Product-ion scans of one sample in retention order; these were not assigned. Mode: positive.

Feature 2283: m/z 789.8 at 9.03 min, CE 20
# Abundant
166.1, 184.1, 786.6, 787.6
# Less abundant
120.1, 177.1, 698.8, 699.3, 789.6

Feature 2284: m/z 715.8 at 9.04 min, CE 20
# Abundant
120.1, 177.1, 698.8, 699.3, 699.8
# Less abundant
184.1, 324.2

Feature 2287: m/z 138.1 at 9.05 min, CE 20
# Abundant
138.1

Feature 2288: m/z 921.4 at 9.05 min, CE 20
# Abundant
116.1, 921.4

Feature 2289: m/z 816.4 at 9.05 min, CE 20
# Abundant
116.1
# Low abundance
117.1

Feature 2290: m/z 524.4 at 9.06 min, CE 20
# Abundant
104.1, 184.1, 522.4, 524.4
# Less abundant
116.1
# Low abundance
506.4

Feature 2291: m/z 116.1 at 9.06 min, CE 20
# Abundant
70.1
# Less abundant
116.1
# Low abundance
71.1

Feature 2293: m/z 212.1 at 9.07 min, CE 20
# Abundant
212.1
# Less abundant
72.1, 90.1, 123.0, 168.1
# Low abundance
88.1, 141.0

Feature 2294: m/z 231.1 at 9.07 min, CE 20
# Abundant
116.1
# Less abundant
70.1
# Low abundance
117.1

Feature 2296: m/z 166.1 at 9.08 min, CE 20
# Abundant
120.1
# Less abundant
103.1, 121.1

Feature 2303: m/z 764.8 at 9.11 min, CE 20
# Abundant
116.1
# Low abundance
117.1

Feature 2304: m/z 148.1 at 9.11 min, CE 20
# Abundant
74.0
# Less abundant
100.1, 103.1, 107.1

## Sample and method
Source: Homo sapiens
Acquired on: Bruker Impact II QqTOF
Preparation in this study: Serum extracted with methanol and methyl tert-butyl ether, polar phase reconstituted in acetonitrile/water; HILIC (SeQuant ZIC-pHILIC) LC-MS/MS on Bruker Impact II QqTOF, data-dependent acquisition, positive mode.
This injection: material: serum; clinical group: compensated NAFLD-related cirrhosis; method: HILIC; SeQuant ZIC-pHILIC Column; Bruker Impact II QqTOF; chromatography: HILIC; SeQuant ZIC-pHILIC Column
Data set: Cirrhosis-related metabolomics study
Accession: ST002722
